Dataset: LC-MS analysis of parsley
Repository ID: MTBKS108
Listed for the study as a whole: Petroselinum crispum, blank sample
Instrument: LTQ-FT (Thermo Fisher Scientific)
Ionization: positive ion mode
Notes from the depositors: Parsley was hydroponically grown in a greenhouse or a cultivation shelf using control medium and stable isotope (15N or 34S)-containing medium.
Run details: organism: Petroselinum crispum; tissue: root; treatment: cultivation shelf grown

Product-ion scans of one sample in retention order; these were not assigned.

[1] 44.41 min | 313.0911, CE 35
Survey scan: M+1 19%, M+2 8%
| m/z | rel. int. |
|---|---|
| 150.9868 | 100 |
| 169.0884 | 9 |
| 295.1565 | 63 |

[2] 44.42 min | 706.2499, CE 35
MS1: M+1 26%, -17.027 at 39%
| m/z | rel. int. |
|---|---|
| 414.2323 | 23 |
| 430.2667 | 25 |
| 433.2872 | 24 |
| 437.2606 | 21 |
| 543.0903 | 50 |
| 544.1890 | 75 |
| 567.3913 | 24 |
| 573.3045 | 23 |
| 577.0927 | 98 |
| 579.5881 | 31 |
| 603.2570 | 22 |
| 616.2344 | 22 |
| 624.3041 | 22 |
| 665.6913 | 41 |
| 670.6181 | 37 |
| 676.4899 | 32 |
| 687.3417 | 100 |
| 688.1629 | 33 |

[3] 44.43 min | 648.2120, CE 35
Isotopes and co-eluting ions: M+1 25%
| m/z | rel. int. |
|---|---|
| 260.9455 | 22 |
| 278.8277 | 20 |
| 449.2220 | 42 |
| 467.1298 | 27 |
| 471.2449 | 24 |
| 485.0959 | 49 |
| 508.0462 | 17 |
| 516.4573 | 23 |
| 581.7983 | 36 |
| 583.0366 | 39 |
| 585.2358 | 25 |
| 603.4926 | 34 |
| 611.5341 | 28 |
| 612.7469 | 72 |
| 615.3968 | 27 |
| 616.0280 | 50 |
| 629.3611 | 76 |
| 630.4763 | 100 |

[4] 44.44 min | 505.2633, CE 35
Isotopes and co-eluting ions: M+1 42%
| m/z | rel. int. |
|---|---|
| 261.2819 | 13 |
| 290.1537 | 9 |
| 308.0025 | 22 |
| 343.1038 | 41 |
| 367.3018 | 14 |
| 373.3211 | 29 |
| 375.6953 | 9 |
| 422.2418 | 36 |
| 433.4055 | 15 |
| 447.2391 | 12 |
| 459.3078 | 23 |
| 461.0260 | 25 |
| 473.3180 | 10 |
| 487.2393 | 100 |
| 488.4073 | 8 |
| 492.9757 | 14 |
| 496.1645 | 11 |
| 496.7799 | 14 |

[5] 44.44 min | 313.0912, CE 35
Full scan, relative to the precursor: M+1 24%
| m/z | rel. int. |
|---|---|
| 150.9911 | 100 |
| 168.9935 | 9 |
| 295.1065 | 65 |

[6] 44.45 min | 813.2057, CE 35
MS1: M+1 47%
| m/z | rel. int. |
|---|---|
| 271.0716 | 65 |
| 272.1537 | 18 |
| 403.1982 | 3 |
| 433.1664 | 6 |
| 434.1556 | 3 |
| 475.1129 | 4 |
| 476.3832 | 2 |
| 519.1498 | 100 |
| 520.2189 | 41 |
| 565.1846 | 2 |
| 566.3051 | 2 |
| 651.2144 | 86 |
| 652.2289 | 41 |
| 664.3057 | 2 |
| 681.3885 | 3 |
| 727.0670 | 4 |
| 795.1743 | 3 |
| 796.2651 | 4 |

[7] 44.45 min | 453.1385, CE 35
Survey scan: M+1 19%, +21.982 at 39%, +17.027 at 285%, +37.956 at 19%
| m/z | rel. int. |
|---|---|
| 151.0900 | 12 |
| 169.0220 | 14 |
| 207.0724 | 12 |
| 231.0434 | 37 |
| 273.0726 | 12 |
| 312.9581 | 19 |
| 378.8594 | 32 |
| 379.9202 | 14 |
| 387.8926 | 15 |
| 389.0421 | 12 |
| 398.8946 | 21 |
| 407.8445 | 13 |
| 409.2956 | 17 |
| 414.8593 | 14 |
| 417.1591 | 38 |
| 434.3621 | 48 |
| 435.1891 | 100 |
| 436.1024 | 19 |

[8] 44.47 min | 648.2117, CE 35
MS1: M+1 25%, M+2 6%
| m/z | rel. int. |
|---|---|
| 363.3403 | 29 |
| 379.1633 | 24 |
| 448.9867 | 67 |
| 472.8892 | 23 |
| 484.9554 | 45 |
| 510.1828 | 81 |
| 576.5806 | 37 |
| 581.5906 | 40 |
| 586.2399 | 31 |
| 588.1081 | 26 |
| 595.2510 | 43 |
| 603.4153 | 28 |
| 607.1746 | 25 |
| 612.3497 | 24 |
| 613.1116 | 53 |
| 629.2859 | 88 |
| 630.2227 | 100 |
| 630.8719 | 64 |

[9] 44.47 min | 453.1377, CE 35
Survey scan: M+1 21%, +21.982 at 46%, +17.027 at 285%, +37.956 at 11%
| m/z | rel. int. |
|---|---|
| 151.1173 | 22 |
| 231.1012 | 53 |
| 253.0406 | 20 |
| 270.8605 | 18 |
| 313.1681 | 32 |
| 324.1883 | 11 |
| 378.7626 | 10 |
| 399.0706 | 23 |
| 404.1400 | 11 |
| 408.2314 | 11 |
| 414.9579 | 20 |
| 416.2754 | 14 |
| 417.1558 | 36 |
| 430.4610 | 11 |
| 434.3623 | 68 |
| 435.2337 | 100 |
| 436.0885 | 25 |
| 444.3342 | 48 |

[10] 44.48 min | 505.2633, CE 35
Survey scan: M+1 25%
| m/z | rel. int. |
|---|---|
| 290.0412 | 12 |
| 308.1081 | 30 |
| 325.0227 | 21 |
| 343.1746 | 63 |
| 363.6758 | 13 |
| 373.2625 | 21 |
| 405.3596 | 13 |
| 422.4105 | 54 |
| 433.2243 | 15 |
| 439.4683 | 20 |
| 441.3425 | 19 |
| 459.0500 | 36 |
| 469.3730 | 14 |
| 473.5128 | 20 |
| 482.9267 | 12 |
| 487.3135 | 100 |
| 488.3544 | 19 |
| 495.7158 | 19 |

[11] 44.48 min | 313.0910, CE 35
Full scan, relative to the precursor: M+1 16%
| m/z | rel. int. |
|---|---|
| 150.9992 | 100 |
| 169.0037 | 9 |
| 295.1003 | 62 |

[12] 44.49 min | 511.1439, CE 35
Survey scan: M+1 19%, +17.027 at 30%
| m/z | rel. int. |
|---|---|
| 191.0631 | 3 |
| 245.0666 | 100 |
| 263.1318 | 42 |
| 424.3610 | 3 |
| 492.5558 | 8 |
| 493.1627 | 79 |

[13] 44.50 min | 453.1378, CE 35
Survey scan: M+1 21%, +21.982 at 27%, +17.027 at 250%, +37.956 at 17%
| m/z | rel. int. |
|---|---|
| 150.9446 | 27 |
| 207.1380 | 20 |
| 231.1388 | 53 |
| 249.0720 | 23 |
| 253.0690 | 22 |
| 290.0729 | 19 |
| 312.9417 | 49 |
| 379.4370 | 22 |
| 387.8690 | 18 |
| 388.8319 | 16 |
| 399.1503 | 41 |
| 409.3221 | 17 |
| 414.7620 | 21 |
| 416.7191 | 32 |
| 417.3878 | 24 |
| 435.2009 | 100 |
| 436.1298 | 39 |
| 443.3963 | 17 |

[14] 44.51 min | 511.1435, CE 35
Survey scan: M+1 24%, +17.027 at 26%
| m/z | rel. int. |
|---|---|
| 191.0578 | 3 |
| 230.9224 | 2 |
| 245.0745 | 100 |
| 263.0676 | 40 |
| 424.1415 | 2 |
| 493.1015 | 82 |

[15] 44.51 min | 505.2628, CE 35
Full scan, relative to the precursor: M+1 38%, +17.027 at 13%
| m/z | rel. int. |
|---|---|
| 261.1568 | 18 |
| 289.3212 | 23 |
| 290.2146 | 38 |
| 306.9683 | 31 |
| 308.0967 | 100 |
| 325.1248 | 39 |
| 343.2087 | 92 |
| 373.0605 | 49 |
| 405.2429 | 14 |
| 422.3826 | 39 |
| 440.4493 | 30 |
| 441.3173 | 16 |
| 460.8116 | 21 |
| 461.4749 | 15 |
| 469.1860 | 13 |
| 475.3002 | 31 |
| 487.2482 | 95 |
| 495.8421 | 35 |

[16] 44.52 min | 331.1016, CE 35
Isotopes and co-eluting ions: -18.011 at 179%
| m/z | rel. int. |
|---|---|
| 137.9334 | 2 |
| 191.1727 | 3 |
| 209.1076 | 56 |
| 210.0275 | 15 |
| 253.0034 | 3 |
| 255.0871 | 3 |
| 284.1540 | 50 |
| 285.2364 | 33 |
| 295.2169 | 2 |
| 312.9984 | 100 |
| 314.0143 | 20 |
| 322.0327 | 3 |

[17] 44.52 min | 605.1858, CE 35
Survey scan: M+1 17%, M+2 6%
| m/z | rel. int. |
|---|---|
| 279.2268 | 12 |
| 339.1848 | 25 |
| 357.2155 | 100 |
| 380.2915 | 11 |
| 396.1624 | 44 |
| 438.7535 | 14 |
| 442.4020 | 12 |
| 457.3519 | 27 |
| 473.2189 | 10 |
| 532.2468 | 10 |
| 539.9312 | 20 |
| 541.0777 | 21 |
| 543.4804 | 24 |
| 560.4662 | 18 |
| 561.3440 | 26 |
| 569.1832 | 17 |
| 586.3597 | 46 |
| 587.3790 | 62 |

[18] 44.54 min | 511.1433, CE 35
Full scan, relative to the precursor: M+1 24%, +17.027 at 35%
| m/z | rel. int. |
|---|---|
| 191.0309 | 3 |
| 245.0928 | 100 |
| 263.1484 | 40 |
| 335.1537 | 2 |
| 424.2613 | 4 |
| 493.1266 | 90 |

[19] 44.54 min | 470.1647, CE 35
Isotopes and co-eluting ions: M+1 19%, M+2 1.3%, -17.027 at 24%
| m/z | rel. int. |
|---|---|
| 170.1319 | 8 |
| 205.0862 | 17 |
| 223.2267 | 64 |
| 304.3655 | 19 |
| 309.1692 | 10 |
| 310.2659 | 8 |
| 312.9578 | 38 |
| 314.0189 | 39 |
| 327.1968 | 7 |
| 385.1883 | 44 |
| 407.3990 | 19 |
| 427.3421 | 17 |
| 433.9356 | 7 |
| 435.2104 | 13 |
| 452.4249 | 43 |
| 453.4013 | 100 |
| 461.7790 | 26 |
| 462.9361 | 19 |

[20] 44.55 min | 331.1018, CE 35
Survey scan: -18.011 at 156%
| m/z | rel. int. |
|---|---|
| 168.9993 | 3 |
| 191.0880 | 4 |
| 209.0784 | 52 |
| 210.1572 | 18 |
| 243.2708 | 2 |
| 252.8251 | 3 |
| 266.0927 | 2 |
| 284.1561 | 58 |
| 285.1643 | 28 |
| 295.2164 | 3 |
| 302.9626 | 3 |
| 312.3599 | 22 |
| 313.0721 | 100 |
| 314.1423 | 16 |

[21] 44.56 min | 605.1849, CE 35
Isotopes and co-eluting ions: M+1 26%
| m/z | rel. int. |
|---|---|
| 279.2059 | 14 |
| 308.1130 | 15 |
| 339.2833 | 24 |
| 357.1970 | 100 |
| 380.3609 | 25 |
| 396.3398 | 43 |
| 414.3226 | 30 |
| 439.4310 | 14 |
| 447.3747 | 15 |
| 475.0237 | 24 |
| 525.3455 | 17 |
| 539.7393 | 20 |
| 543.3837 | 22 |
| 561.3776 | 19 |
| 568.4235 | 18 |
| 569.2658 | 30 |
| 586.2843 | 73 |
| 587.2999 | 84 |

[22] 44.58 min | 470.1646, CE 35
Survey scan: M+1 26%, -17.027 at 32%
| m/z | rel. int. |
|---|---|
| 205.1515 | 34 |
| 223.1248 | 80 |
| 309.1819 | 12 |
| 312.9673 | 31 |
| 314.0586 | 56 |
| 321.1403 | 8 |
| 347.3425 | 9 |
| 385.2444 | 32 |
| 398.3504 | 15 |
| 405.7603 | 8 |
| 407.3457 | 20 |
| 425.0221 | 20 |
| 427.2196 | 27 |
| 434.0684 | 9 |
| 435.3569 | 8 |
| 439.3238 | 11 |
| 452.4088 | 37 |
| 453.3796 | 100 |

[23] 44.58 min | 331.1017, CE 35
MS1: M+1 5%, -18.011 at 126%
| m/z | rel. int. |
|---|---|
| 169.0041 | 2 |
| 209.1201 | 47 |
| 210.0884 | 15 |
| 252.8973 | 4 |
| 254.9448 | 2 |
| 267.1767 | 2 |
| 271.2158 | 2 |
| 284.1514 | 46 |
| 285.1373 | 25 |
| 295.0706 | 2 |
| 312.9309 | 100 |
| 314.0214 | 15 |

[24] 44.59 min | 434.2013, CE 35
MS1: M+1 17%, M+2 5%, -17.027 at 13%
| m/z | rel. int. |
|---|---|
| 133.0332 | 4 |
| 231.2116 | 3 |
| 248.9881 | 36 |
| 271.0926 | 47 |
| 272.1395 | 82 |
| 287.1443 | 4 |
| 397.1253 | 3 |
| 397.9926 | 12 |
| 399.0978 | 100 |
| 415.2526 | 14 |
| 416.4310 | 39 |
| 417.0662 | 15 |

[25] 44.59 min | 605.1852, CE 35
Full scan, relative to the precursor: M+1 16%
| m/z | rel. int. |
|---|---|
| 279.2745 | 12 |
| 308.1319 | 12 |
| 339.0947 | 27 |
| 357.1050 | 100 |
| 372.1574 | 11 |
| 380.1729 | 40 |
| 396.3318 | 69 |
| 414.4639 | 12 |
| 442.1734 | 17 |
| 443.2046 | 16 |
| 457.5137 | 12 |
| 475.1973 | 27 |
| 539.6108 | 40 |
| 560.5887 | 15 |
| 561.4128 | 28 |
| 586.2508 | 50 |
| 587.3416 | 48 |
| 596.0748 | 11 |

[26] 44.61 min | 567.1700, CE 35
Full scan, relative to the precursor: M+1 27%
| m/z | rel. int. |
|---|---|
| 271.1941 | 55 |
| 272.1631 | 28 |
| 273.1380 | 31 |
| 297.1685 | 10 |
| 315.2477 | 20 |
| 369.1860 | 12 |
| 386.7697 | 13 |
| 391.1632 | 14 |
| 405.0648 | 100 |
| 433.0798 | 10 |
| 434.0591 | 25 |
| 435.0460 | 61 |
| 436.8938 | 12 |
| 459.2401 | 17 |
| 502.4651 | 15 |
| 548.1275 | 12 |
| 549.1630 | 53 |
| 557.7286 | 10 |

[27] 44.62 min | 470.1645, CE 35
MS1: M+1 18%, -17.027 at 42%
| m/z | rel. int. |
|---|---|
| 137.1466 | 11 |
| 205.1643 | 51 |
| 223.1930 | 89 |
| 270.9976 | 8 |
| 309.0440 | 13 |
| 313.2412 | 38 |
| 314.1091 | 36 |
| 315.2742 | 9 |
| 327.1965 | 9 |
| 383.2027 | 10 |
| 385.3062 | 39 |
| 407.1057 | 25 |
| 424.2545 | 9 |
| 427.0913 | 36 |
| 434.9290 | 26 |
| 452.2539 | 45 |
| 453.2527 | 100 |
| 453.9882 | 11 |

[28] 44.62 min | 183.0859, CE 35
| m/z | rel. int. |
|---|---|
| 68.9102 | 4 |
| 99.0053 | 3 |
| 110.9726 | 4 |
| 129.0163 | 11 |
| 142.0194 | 5 |
| 146.9839 | 58 |
| 155.1150 | 2 |
| 164.9787 | 100 |
| 166.0146 | 2 |

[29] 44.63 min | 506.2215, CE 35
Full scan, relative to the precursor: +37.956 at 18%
| m/z | rel. int. |
|---|---|
| 144.9804 | 9 |
| 162.9508 | 23 |
| 272.8718 | 5 |
| 284.9774 | 4 |
| 290.1730 | 4 |
| 303.1486 | 10 |
| 308.2361 | 6 |
| 309.1848 | 4 |
| 312.9810 | 10 |
| 320.1507 | 15 |
| 321.0218 | 100 |
| 338.9877 | 71 |
| 345.1959 | 9 |
| 356.3406 | 5 |
| 359.1826 | 5 |
| 488.0583 | 18 |
| 488.9164 | 13 |
| 497.0943 | 5 |

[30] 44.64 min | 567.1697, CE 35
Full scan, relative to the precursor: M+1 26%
| m/z | rel. int. |
|---|---|
| 195.0533 | 5 |
| 271.0797 | 20 |
| 272.1558 | 21 |
| 273.1436 | 15 |
| 315.0602 | 21 |
| 369.1639 | 13 |
| 387.0453 | 19 |
| 405.1120 | 100 |
| 417.1804 | 5 |
| 434.2223 | 23 |
| 435.1578 | 32 |
| 447.1478 | 6 |
| 459.1248 | 19 |
| 502.4681 | 5 |
| 548.0782 | 6 |
| 549.2732 | 36 |
| 558.0001 | 7 |
| 559.2017 | 4 |

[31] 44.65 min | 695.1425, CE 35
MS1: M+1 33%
| m/z | rel. int. |
|---|---|
| 271.0722 | 100 |
| 313.0295 | 2 |
| 475.2820 | 2 |
| 519.1697 | 24 |
| 609.2796 | 24 |
| 651.2661 | 3 |
| 676.3133 | 2 |
| 677.2739 | 4 |

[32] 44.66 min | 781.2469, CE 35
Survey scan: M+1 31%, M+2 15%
| m/z | rel. int. |
|---|---|
| 261.2611 | 41 |
| 293.2151 | 25 |
| 321.3723 | 22 |
| 496.2689 | 41 |
| 574.8773 | 32 |
| 647.4514 | 33 |
| 650.1896 | 21 |
| 672.0861 | 39 |
| 703.0490 | 26 |
| 712.6370 | 30 |
| 717.7855 | 68 |
| 726.6896 | 32 |
| 731.6188 | 86 |
| 737.5607 | 52 |
| 742.0859 | 100 |
| 762.2208 | 67 |
| 763.3490 | 64 |
| 771.8390 | 39 |

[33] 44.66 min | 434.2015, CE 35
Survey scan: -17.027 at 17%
| m/z | rel. int. |
|---|---|
| 151.1881 | 3 |
| 249.0124 | 15 |
| 266.8558 | 2 |
| 271.1551 | 73 |
| 272.0901 | 100 |
| 287.2496 | 4 |
| 397.3224 | 3 |
| 398.4208 | 13 |
| 399.0956 | 42 |
| 415.1628 | 11 |
| 416.2573 | 15 |
| 416.9626 | 11 |

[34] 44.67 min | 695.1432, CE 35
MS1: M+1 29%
| m/z | rel. int. |
|---|---|
| 271.1277 | 100 |
| 313.2034 | 3 |
| 433.1842 | 3 |
| 475.3407 | 3 |
| 501.2350 | 2 |
| 519.2313 | 20 |
| 609.2031 | 21 |
| 651.2117 | 4 |
| 676.5025 | 3 |
| 677.3648 | 3 |

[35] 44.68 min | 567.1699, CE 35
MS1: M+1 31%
| m/z | rel. int. |
|---|---|
| 271.0717 | 18 |
| 272.0611 | 29 |
| 273.1682 | 17 |
| 297.2208 | 6 |
| 315.1770 | 22 |
| 339.0374 | 6 |
| 369.1320 | 12 |
| 391.0047 | 7 |
| 405.1385 | 100 |
| 422.4515 | 6 |
| 433.4123 | 15 |
| 434.1819 | 17 |
| 435.1503 | 44 |
| 459.2313 | 11 |
| 531.1286 | 6 |
| 548.3710 | 22 |
| 549.3428 | 19 |
| 557.9260 | 7 |

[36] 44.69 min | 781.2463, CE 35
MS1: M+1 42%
| m/z | rel. int. |
|---|---|
| 283.1652 | 19 |
| 385.2823 | 18 |
| 456.7314 | 18 |
| 547.5781 | 18 |
| 559.9884 | 21 |
| 616.3238 | 55 |
| 618.7730 | 27 |
| 674.4531 | 21 |
| 691.5049 | 19 |
| 714.8964 | 22 |
| 747.1505 | 34 |
| 748.4473 | 49 |
| 751.2717 | 50 |
| 759.5754 | 23 |
| 761.4016 | 30 |
| 762.4924 | 19 |
| 763.4883 | 100 |
| 771.8798 | 32 |

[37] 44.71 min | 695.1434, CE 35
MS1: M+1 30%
| m/z | rel. int. |
|---|---|
| 271.0687 | 100 |
| 313.1547 | 2 |
| 433.2072 | 3 |
| 475.1852 | 3 |
| 501.2604 | 2 |
| 519.2462 | 23 |
| 609.1981 | 23 |
| 651.3004 | 5 |
| 677.2550 | 4 |

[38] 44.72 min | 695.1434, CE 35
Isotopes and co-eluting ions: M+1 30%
| m/z | rel. int. |
|---|---|
| 271.0785 | 100 |
| 272.1485 | 21 |
| 433.0027 | 3 |
| 519.1832 | 23 |
| 520.2721 | 7 |
| 609.2025 | 16 |
| 610.2766 | 7 |
| 651.2754 | 4 |
| 677.2845 | 6 |

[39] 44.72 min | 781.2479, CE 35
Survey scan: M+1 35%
| m/z | rel. int. |
|---|---|
| 261.0461 | 26 |
| 301.3203 | 28 |
| 303.2267 | 25 |
| 391.2379 | 29 |
| 443.2358 | 83 |
| 502.4880 | 23 |
| 506.5039 | 24 |
| 557.3936 | 26 |
| 604.5208 | 20 |
| 605.1870 | 25 |
| 606.2349 | 20 |
| 634.3246 | 27 |
| 648.8848 | 67 |
| 670.6022 | 57 |
| 687.4454 | 33 |
| 736.9394 | 41 |
| 748.4484 | 27 |
| 763.1673 | 100 |

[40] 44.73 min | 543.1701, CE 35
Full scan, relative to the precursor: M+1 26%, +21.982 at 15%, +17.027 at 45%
| m/z | rel. int. |
|---|---|
| 202.1756 | 10 |
| 249.1273 | 11 |
| 299.3029 | 12 |
| 326.1161 | 14 |
| 332.2914 | 18 |
| 381.0332 | 10 |
| 395.2651 | 12 |
| 396.1769 | 14 |
| 469.2341 | 14 |
| 479.3119 | 11 |
| 484.3408 | 13 |
| 496.8347 | 21 |
| 499.4080 | 12 |
| 507.2844 | 18 |
| 511.2556 | 15 |
| 524.7233 | 24 |
| 525.3343 | 100 |
| 534.5828 | 16 |

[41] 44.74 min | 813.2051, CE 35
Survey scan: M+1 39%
| m/z | rel. int. |
|---|---|
| 271.0828 | 49 |
| 403.2012 | 4 |
| 433.0749 | 7 |
| 519.1972 | 100 |
| 651.2139 | 67 |
| 681.2263 | 3 |
| 794.4698 | 3 |
| 795.4153 | 2 |

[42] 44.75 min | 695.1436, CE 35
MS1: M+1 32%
| m/z | rel. int. |
|---|---|
| 271.1337 | 100 |
| 272.1662 | 13 |
| 313.1340 | 2 |
| 433.1090 | 2 |
| 519.2002 | 20 |
| 520.2408 | 5 |
| 609.2023 | 20 |
| 610.3264 | 6 |
| 651.2656 | 4 |
| 677.1890 | 5 |
| 678.3127 | 2 |

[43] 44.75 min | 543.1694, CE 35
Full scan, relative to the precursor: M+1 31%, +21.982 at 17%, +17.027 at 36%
| m/z | rel. int. |
|---|---|
| 186.0408 | 8 |
| 217.0136 | 7 |
| 296.2003 | 7 |
| 314.1999 | 15 |
| 332.2199 | 27 |
| 367.2229 | 13 |
| 378.1909 | 6 |
| 380.2024 | 9 |
| 396.4149 | 7 |
| 412.3240 | 11 |
| 414.2578 | 11 |
| 421.3600 | 7 |
| 422.2140 | 7 |
| 441.1018 | 7 |
| 489.3318 | 7 |
| 507.0383 | 9 |
| 524.5803 | 32 |
| 525.3005 | 100 |

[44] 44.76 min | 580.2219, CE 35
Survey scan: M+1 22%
| m/z | rel. int. |
|---|---|
| 169.0511 | 5 |
| 184.0523 | 18 |
| 193.0828 | 25 |
| 225.0162 | 100 |
| 313.1807 | 3 |
| 321.0005 | 6 |
| 338.9470 | 5 |
| 356.1573 | 8 |
| 418.4612 | 3 |
| 426.4599 | 2 |
| 451.2714 | 5 |
| 459.4036 | 3 |
| 515.1516 | 3 |
| 543.3245 | 3 |
| 545.2648 | 3 |
| 549.0966 | 2 |
| 561.3214 | 9 |
| 562.3687 | 9 |

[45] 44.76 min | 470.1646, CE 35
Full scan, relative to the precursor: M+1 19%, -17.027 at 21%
| m/z | rel. int. |
|---|---|
| 270.7866 | 12 |
| 307.3344 | 9 |
| 311.9860 | 11 |
| 312.9997 | 51 |
| 341.1743 | 8 |
| 353.3029 | 11 |
| 382.3014 | 11 |
| 391.1448 | 9 |
| 396.4052 | 10 |
| 406.2539 | 35 |
| 423.9007 | 19 |
| 434.0881 | 14 |
| 435.1357 | 19 |
| 440.3170 | 10 |
| 451.3098 | 70 |
| 452.3573 | 100 |
| 455.2584 | 14 |
| 460.8426 | 16 |

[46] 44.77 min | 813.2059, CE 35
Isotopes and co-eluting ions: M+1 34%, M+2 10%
| m/z | rel. int. |
|---|---|
| 271.0751 | 44 |
| 403.2657 | 2 |
| 433.1078 | 5 |
| 475.2831 | 2 |
| 519.1440 | 100 |
| 561.2127 | 2 |
| 651.1470 | 64 |
| 681.2699 | 2 |
| 795.2159 | 3 |

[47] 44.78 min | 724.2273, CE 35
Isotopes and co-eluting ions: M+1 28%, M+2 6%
| m/z | rel. int. |
|---|---|
| 211.1098 | 19 |
| 213.0499 | 10 |
| 231.0312 | 15 |
| 249.0554 | 9 |
| 273.1603 | 15 |
| 319.2068 | 14 |
| 320.9526 | 8 |
| 339.0807 | 21 |
| 356.8978 | 16 |
| 425.0955 | 24 |
| 443.2729 | 44 |
| 458.9866 | 11 |
| 460.5508 | 20 |
| 461.2068 | 100 |
| 475.9580 | 7 |
| 478.4773 | 15 |
| 479.0792 | 49 |
| 706.5400 | 7 |

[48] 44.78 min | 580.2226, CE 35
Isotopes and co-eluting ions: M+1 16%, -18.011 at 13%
| m/z | rel. int. |
|---|---|
| 168.9486 | 4 |
| 184.0595 | 19 |
| 193.1143 | 18 |
| 225.1400 | 100 |
| 228.1877 | 2 |
| 320.9537 | 4 |
| 338.9499 | 4 |
| 356.2237 | 8 |
| 433.1436 | 5 |
| 451.3165 | 3 |
| 504.7612 | 2 |
| 515.2540 | 3 |
| 535.3317 | 5 |
| 536.2327 | 3 |
| 542.4271 | 4 |
| 561.1901 | 9 |
| 562.2830 | 8 |
| 567.6322 | 2 |

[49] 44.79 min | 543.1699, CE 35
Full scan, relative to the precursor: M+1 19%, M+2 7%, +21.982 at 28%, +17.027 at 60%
| m/z | rel. int. |
|---|---|
| 205.0843 | 5 |
| 220.2498 | 6 |
| 314.1342 | 10 |
| 332.2632 | 34 |
| 362.8477 | 5 |
| 411.2178 | 5 |
| 441.2886 | 4 |
| 453.2744 | 4 |
| 468.4565 | 8 |
| 481.2578 | 9 |
| 482.9805 | 11 |
| 497.3168 | 5 |
| 499.0480 | 15 |
| 506.2377 | 8 |
| 507.2910 | 8 |
| 524.2524 | 36 |
| 525.3625 | 100 |
| 528.3759 | 8 |

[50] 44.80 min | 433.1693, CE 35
| m/z | rel. int. |
|---|---|
| 139.1555 | 4 |
| 271.0997 | 100 |
| 373.1629 | 4 |
| 397.2986 | 3 |
| 415.1964 | 7 |

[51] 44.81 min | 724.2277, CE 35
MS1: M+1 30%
| m/z | rel. int. |
|---|---|
| 211.0624 | 17 |
| 213.0071 | 8 |
| 231.1040 | 10 |
| 248.9518 | 5 |
| 273.0596 | 15 |
| 319.1086 | 10 |
| 321.0762 | 8 |
| 339.0320 | 27 |
| 357.0729 | 21 |
| 405.2769 | 6 |
| 425.1061 | 19 |
| 441.0026 | 7 |
| 443.0594 | 49 |
| 459.1987 | 8 |
| 461.0938 | 100 |
| 478.5143 | 10 |
| 479.1281 | 55 |
| 496.9375 | 8 |

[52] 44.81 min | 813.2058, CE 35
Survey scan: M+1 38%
| m/z | rel. int. |
|---|---|
| 271.1696 | 46 |
| 403.2160 | 3 |
| 433.2197 | 6 |
| 519.1987 | 100 |
| 651.2487 | 62 |
| 795.3872 | 2 |

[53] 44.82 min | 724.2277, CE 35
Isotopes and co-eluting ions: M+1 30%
| m/z | rel. int. |
|---|---|
| 211.0417 | 16 |
| 213.0270 | 11 |
| 271.0639 | 8 |
| 273.0958 | 10 |
| 301.2230 | 8 |
| 319.1344 | 8 |
| 339.0113 | 16 |
| 357.0997 | 14 |
| 424.9868 | 17 |
| 426.1531 | 7 |
| 443.0759 | 42 |
| 444.2436 | 12 |
| 459.0506 | 9 |
| 461.0051 | 100 |
| 462.1675 | 26 |
| 478.9890 | 60 |
| 480.0522 | 11 |
| 496.9017 | 8 |

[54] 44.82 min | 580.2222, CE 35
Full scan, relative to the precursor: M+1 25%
| m/z | rel. int. |
|---|---|
| 169.0735 | 4 |
| 184.1051 | 15 |
| 193.1408 | 19 |
| 225.0996 | 100 |
| 338.9224 | 3 |
| 356.1921 | 6 |
| 433.2916 | 5 |
| 434.3881 | 2 |
| 451.2593 | 2 |
| 515.3882 | 3 |
| 544.3169 | 2 |
| 561.3444 | 5 |
| 562.2707 | 12 |

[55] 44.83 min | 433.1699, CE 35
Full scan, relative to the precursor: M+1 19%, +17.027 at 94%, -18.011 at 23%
| m/z | rel. int. |
|---|---|
| 139.1347 | 7 |
| 157.0648 | 3 |
| 166.9563 | 4 |
| 173.0236 | 3 |
| 185.1155 | 4 |
| 230.9739 | 4 |
| 259.1106 | 2 |
| 271.0909 | 100 |
| 277.1056 | 4 |
| 328.8291 | 2 |
| 373.2086 | 9 |
| 397.2303 | 6 |
| 415.2220 | 12 |

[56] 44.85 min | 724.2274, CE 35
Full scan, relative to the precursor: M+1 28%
| m/z | rel. int. |
|---|---|
| 211.1322 | 13 |
| 213.0220 | 9 |
| 230.8722 | 10 |
| 249.0161 | 6 |
| 273.0661 | 11 |
| 319.1526 | 10 |
| 339.0634 | 20 |
| 356.9235 | 20 |
| 425.1549 | 16 |
| 441.1808 | 7 |
| 443.0623 | 40 |
| 459.0363 | 6 |
| 461.0032 | 100 |
| 462.2012 | 10 |
| 478.4111 | 6 |
| 479.0232 | 58 |
| 480.0944 | 7 |
| 497.0681 | 11 |

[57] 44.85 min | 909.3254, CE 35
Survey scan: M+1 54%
| m/z | rel. int. |
|---|---|
| 303.1710 | 37 |
| 363.3150 | 9 |
| 406.3441 | 4 |
| 459.3430 | 2 |
| 471.3698 | 3 |
| 477.3123 | 3 |
| 489.3024 | 11 |
| 507.3840 | 19 |
| 544.2266 | 8 |
| 585.3796 | 3 |
| 603.5375 | 3 |
| 621.3418 | 6 |
| 639.4157 | 75 |
| 676.3968 | 41 |
| 733.3348 | 6 |
| 759.4689 | 2 |
| 777.4705 | 100 |

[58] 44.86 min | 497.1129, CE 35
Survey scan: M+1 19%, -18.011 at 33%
| m/z | rel. int. |
|---|---|
| 218.0637 | 29 |
| 220.0866 | 5 |
| 246.1656 | 9 |
| 264.0418 | 100 |
| 287.2602 | 4 |
| 335.0961 | 4 |
| 365.2954 | 12 |
| 393.3677 | 12 |
| 411.1877 | 25 |
| 434.4968 | 4 |
| 443.0781 | 8 |
| 451.3229 | 6 |
| 452.6547 | 4 |
| 453.3553 | 21 |
| 461.1033 | 26 |
| 478.4359 | 28 |
| 479.1668 | 90 |
| 488.0866 | 8 |

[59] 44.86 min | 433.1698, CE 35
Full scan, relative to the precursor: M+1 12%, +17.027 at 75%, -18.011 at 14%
| m/z | rel. int. |
|---|---|
| 127.0414 | 4 |
| 139.0432 | 13 |
| 157.1138 | 7 |
| 167.0665 | 7 |
| 173.0443 | 6 |
| 185.1140 | 9 |
| 231.1285 | 5 |
| 259.1172 | 3 |
| 271.1080 | 100 |
| 276.9231 | 8 |
| 301.0407 | 3 |
| 319.0083 | 3 |
| 329.1246 | 5 |
| 373.2021 | 18 |
| 387.1426 | 4 |
| 397.2491 | 13 |
| 415.0128 | 33 |
| 423.4126 | 2 |

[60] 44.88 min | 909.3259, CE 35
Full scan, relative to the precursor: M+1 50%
| m/z | rel. int. |
|---|---|
| 303.2764 | 36 |
| 363.2936 | 6 |
| 370.2563 | 2 |
| 406.3531 | 3 |
| 471.3168 | 3 |
| 489.4056 | 12 |
| 507.3493 | 22 |
| 526.2201 | 3 |
| 544.3544 | 6 |
| 585.3235 | 3 |
| 603.3954 | 5 |
| 621.4513 | 8 |
| 639.3934 | 93 |
| 676.3728 | 42 |
| 733.3603 | 6 |
| 759.5162 | 4 |
| 777.4247 | 100 |

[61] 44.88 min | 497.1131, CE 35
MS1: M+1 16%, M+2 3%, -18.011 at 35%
| m/z | rel. int. |
|---|---|
| 186.1929 | 2 |
| 218.0719 | 14 |
| 246.1866 | 3 |
| 264.1333 | 70 |
| 287.2912 | 2 |
| 315.0413 | 3 |
| 333.2361 | 3 |
| 365.2380 | 6 |
| 393.3498 | 7 |
| 411.2126 | 17 |
| 432.0916 | 2 |
| 443.1017 | 4 |
| 451.4015 | 4 |
| 453.3153 | 15 |
| 461.0635 | 25 |
| 479.0611 | 100 |
| 480.3483 | 4 |
| 487.8858 | 4 |

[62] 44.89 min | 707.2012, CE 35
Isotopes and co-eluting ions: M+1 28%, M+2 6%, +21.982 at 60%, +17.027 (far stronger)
| m/z | rel. int. |
|---|---|
| 249.2427 | 20 |
| 271.0995 | 88 |
| 339.3878 | 17 |
| 345.1785 | 19 |
| 399.2881 | 13 |
| 478.5553 | 14 |
| 528.9457 | 15 |
| 530.8777 | 9 |
| 535.2979 | 11 |
| 575.3201 | 100 |
| 576.8546 | 15 |
| 594.4609 | 21 |
| 619.9070 | 11 |
| 637.6720 | 10 |
| 663.5010 | 32 |
| 671.3613 | 21 |
| 688.3829 | 36 |
| 689.2379 | 36 |

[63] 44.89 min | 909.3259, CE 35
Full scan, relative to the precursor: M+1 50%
| m/z | rel. int. |
|---|---|
| 303.2032 | 37 |
| 304.3287 | 6 |
| 363.3562 | 6 |
| 406.3380 | 4 |
| 471.3896 | 6 |
| 489.3448 | 9 |
| 507.3218 | 16 |
| 508.4062 | 5 |
| 544.3120 | 6 |
| 603.2772 | 5 |
| 621.4333 | 8 |
| 639.4113 | 89 |
| 640.4144 | 25 |
| 676.2825 | 45 |
| 677.3931 | 14 |
| 733.4367 | 6 |
| 777.4559 | 100 |
| 778.4819 | 37 |

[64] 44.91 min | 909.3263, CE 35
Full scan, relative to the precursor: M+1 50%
| m/z | rel. int. |
|---|---|
| 303.2499 | 37 |
| 363.3810 | 7 |
| 405.3447 | 3 |
| 406.3120 | 3 |
| 471.4134 | 3 |
| 489.4217 | 12 |
| 507.4143 | 21 |
| 544.3165 | 5 |
| 585.3846 | 3 |
| 603.4266 | 6 |
| 621.2984 | 8 |
| 639.4824 | 90 |
| 676.3747 | 45 |
| 733.4722 | 5 |
| 759.4837 | 4 |
| 777.4064 | 100 |

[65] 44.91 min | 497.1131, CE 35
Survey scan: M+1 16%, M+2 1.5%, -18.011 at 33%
| m/z | rel. int. |
|---|---|
| 218.1238 | 17 |
| 245.1013 | 3 |
| 246.0217 | 4 |
| 264.0838 | 57 |
| 273.1015 | 8 |
| 365.2385 | 4 |
| 367.2345 | 4 |
| 393.2218 | 4 |
| 411.3575 | 15 |
| 423.2860 | 4 |
| 432.0100 | 3 |
| 433.2728 | 6 |
| 435.1617 | 3 |
| 453.2738 | 12 |
| 461.2710 | 22 |
| 479.0580 | 100 |
| 479.9229 | 5 |
| 488.3227 | 3 |

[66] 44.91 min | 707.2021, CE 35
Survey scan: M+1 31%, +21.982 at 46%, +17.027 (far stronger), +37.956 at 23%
| m/z | rel. int. |
|---|---|
| 239.2999 | 19 |
| 248.9779 | 22 |
| 266.7601 | 20 |
| 271.1761 | 100 |
| 326.8182 | 16 |
| 339.3755 | 44 |
| 446.3751 | 15 |
| 463.2615 | 14 |
| 479.4330 | 23 |
| 553.1749 | 20 |
| 560.3033 | 17 |
| 574.4736 | 25 |
| 575.3153 | 86 |
| 591.2762 | 19 |
| 603.5922 | 17 |
| 677.2938 | 14 |
| 688.2355 | 29 |
| 689.3911 | 35 |

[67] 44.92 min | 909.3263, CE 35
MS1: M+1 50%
| m/z | rel. int. |
|---|---|
| 303.1500 | 40 |
| 304.2060 | 6 |
| 363.2188 | 8 |
| 370.2769 | 3 |
| 471.3988 | 4 |
| 489.3212 | 10 |
| 507.2944 | 17 |
| 544.4062 | 7 |
| 585.5056 | 6 |
| 603.4777 | 7 |
| 621.3976 | 10 |
| 639.3884 | 91 |
| 640.4457 | 23 |
| 676.3239 | 57 |
| 677.3721 | 19 |
| 733.3585 | 4 |
| 777.3953 | 100 |
| 778.4164 | 37 |

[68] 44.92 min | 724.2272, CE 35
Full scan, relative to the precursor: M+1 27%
| m/z | rel. int. |
|---|---|
| 231.0616 | 22 |
| 273.0629 | 21 |
| 319.0855 | 20 |
| 339.0464 | 37 |
| 340.0607 | 24 |
| 357.1470 | 22 |
| 358.1001 | 18 |
| 426.1639 | 26 |
| 443.1917 | 48 |
| 444.1137 | 48 |
| 445.1049 | 35 |
| 460.4710 | 24 |
| 461.2058 | 79 |
| 462.1381 | 100 |
| 463.1907 | 62 |
| 479.0947 | 58 |
| 480.0652 | 60 |
| 481.1053 | 49 |

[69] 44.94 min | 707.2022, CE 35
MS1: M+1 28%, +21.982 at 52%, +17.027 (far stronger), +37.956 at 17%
| m/z | rel. int. |
|---|---|
| 206.9554 | 17 |
| 249.8416 | 32 |
| 271.1138 | 100 |
| 395.2706 | 20 |
| 424.9745 | 17 |
| 490.3122 | 17 |
| 544.2584 | 35 |
| 545.3328 | 24 |
| 555.9769 | 18 |
| 575.1109 | 39 |
| 577.4306 | 17 |
| 606.9585 | 14 |
| 621.7236 | 20 |
| 636.1798 | 18 |
| 641.0494 | 21 |
| 662.4634 | 18 |
| 688.3171 | 27 |
| 689.3776 | 75 |

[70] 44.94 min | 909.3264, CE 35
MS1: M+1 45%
| m/z | rel. int. |
|---|---|
| 303.1569 | 38 |
| 304.2145 | 5 |
| 363.2833 | 6 |
| 406.2487 | 5 |
| 471.1992 | 5 |
| 489.3204 | 11 |
| 507.3204 | 19 |
| 544.2210 | 6 |
| 603.4239 | 5 |
| 621.4254 | 7 |
| 639.3776 | 100 |
| 640.4393 | 22 |
| 676.3742 | 51 |
| 677.4174 | 10 |
| 733.4379 | 5 |
| 759.3096 | 4 |
| 777.3963 | 97 |
| 778.4932 | 38 |

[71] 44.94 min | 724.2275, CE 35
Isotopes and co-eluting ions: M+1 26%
| m/z | rel. int. |
|---|---|
| 211.0673 | 14 |
| 213.0662 | 14 |
| 230.9512 | 10 |
| 273.1195 | 11 |
| 319.3609 | 11 |
| 339.0580 | 15 |
| 339.9440 | 16 |
| 357.0993 | 13 |
| 358.0848 | 12 |
| 425.0927 | 12 |
| 426.1611 | 12 |
| 442.0906 | 11 |
| 443.1765 | 34 |
| 444.2211 | 40 |
| 461.0427 | 68 |
| 462.1828 | 100 |
| 479.2272 | 61 |
| 480.1525 | 50 |

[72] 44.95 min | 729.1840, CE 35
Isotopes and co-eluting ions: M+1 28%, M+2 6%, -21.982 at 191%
| m/z | rel. int. |
|---|---|
| 437.2256 | 26 |
| 481.2717 | 43 |
| 599.2250 | 3 |
| 641.2843 | 43 |
| 643.2845 | 41 |
| 685.2764 | 100 |
| 711.3112 | 8 |

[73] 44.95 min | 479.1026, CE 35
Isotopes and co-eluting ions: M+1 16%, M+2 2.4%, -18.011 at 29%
| m/z | rel. int. |
|---|---|
| 213.2125 | 3 |
| 231.0371 | 5 |
| 273.1411 | 3 |
| 317.2015 | 3 |
| 338.9172 | 5 |
| 357.0762 | 4 |
| 443.1916 | 23 |
| 461.1165 | 100 |

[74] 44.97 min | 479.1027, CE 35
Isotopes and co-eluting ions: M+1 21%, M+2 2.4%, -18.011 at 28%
| m/z | rel. int. |
|---|---|
| 213.2084 | 2 |
| 231.0446 | 6 |
| 273.0087 | 4 |
| 317.0798 | 5 |
| 338.9777 | 7 |
| 357.1276 | 2 |
| 414.1068 | 2 |
| 443.2029 | 11 |
| 461.0808 | 100 |
